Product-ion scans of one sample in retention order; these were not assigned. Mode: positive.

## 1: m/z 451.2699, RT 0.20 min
390.9713:100 195.0375:19 59.0646:14 214.9525:13 304.8647:9 232.9812:8 306.8730:2

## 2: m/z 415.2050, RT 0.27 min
415.2074:100 256.9641:18 303.0829:7 355.1066:3 355.0030:2 155.0711:2 154.9306:1

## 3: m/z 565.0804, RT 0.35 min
371.0542:100 195.0358:27 329.0069:15 565.0816:9 310.9973:5 268.9501:4 116.9687:3 353.0437:3

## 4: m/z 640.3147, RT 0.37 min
605.2791:100 640.3149:88 389.1822:39 433.2050:22 217.1070:21 155.0703:19 173.0806:17 477.2314:11 561.2552:11 261.1316:10 623.2913:6 345.1545:6 604.2620:3 638.2627:3

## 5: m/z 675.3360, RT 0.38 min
675.3310:100 433.2061:41 217.1068:34 155.0705:26 649.3055:25 173.0810:20 389.1819:18 657.8208:13 666.8265:12 477.2345:11 605.2800:11 261.1344:9 424.2002:8 345.1550:8

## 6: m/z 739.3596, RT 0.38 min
739.3627:100 433.2087:21 217.1072:17 155.0699:17 649.3080:16 173.0822:10 389.1827:9 693.3364:9 650.3113:4 261.1334:4 477.2405:4 721.8422:4 345.1520:4 316.1493:4

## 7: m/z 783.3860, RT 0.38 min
783.3863:100 433.2068:18 649.3074:13 217.1067:12 389.1814:9 155.0698:9 173.0812:7 765.8672:6 693.3335:6 774.8799:6 477.2296:4 605.2853:4 261.1357:3 777.3624:2

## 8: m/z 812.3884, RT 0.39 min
812.3862:100 433.2105:14 777.3522:13 649.3066:8 217.1080:6 561.2537:6 389.1812:5 605.2875:5 155.0703:4 795.3557:4 173.0801:3 345.1560:2 261.1343:2 434.2151:2

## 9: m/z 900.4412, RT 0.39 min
900.4403:100 865.4042:21 649.3058:18 433.2062:14 883.4167:5 217.1069:5 605.2779:4 389.1816:4 821.3799:4 777.3559:3 155.0702:3 561.2565:3 784.4370:3 477.2307:2

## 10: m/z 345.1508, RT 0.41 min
345.1512:100 262.9258:27 262.9792:20 98.9199:9 104.9928:7 263.0265:4 180.9724:4 181.0304:4 328.2128:3 216.9369:3 112.9024:3 150.9781:3 136.9401:2 285.0760:2

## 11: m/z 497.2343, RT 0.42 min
497.2359:100 136.9404:68 316.9208:68 218.9428:48 234.9171:36 398.9225:20 300.9464:19 332.8952:12 414.8948:5

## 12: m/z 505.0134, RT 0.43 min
505.0149:100 395.0455:19 187.0996:14 308.8488:4 285.0766:3 151.1230:2 112.8965:1 234.9158:1 136.9404:1 332.8934:1 172.9769:1 503.4174:1 210.8732:1 267.0671:1

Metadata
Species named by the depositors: Homo sapiens/Rattus norvegicus
Sample: method: QTOF positive mode
Project: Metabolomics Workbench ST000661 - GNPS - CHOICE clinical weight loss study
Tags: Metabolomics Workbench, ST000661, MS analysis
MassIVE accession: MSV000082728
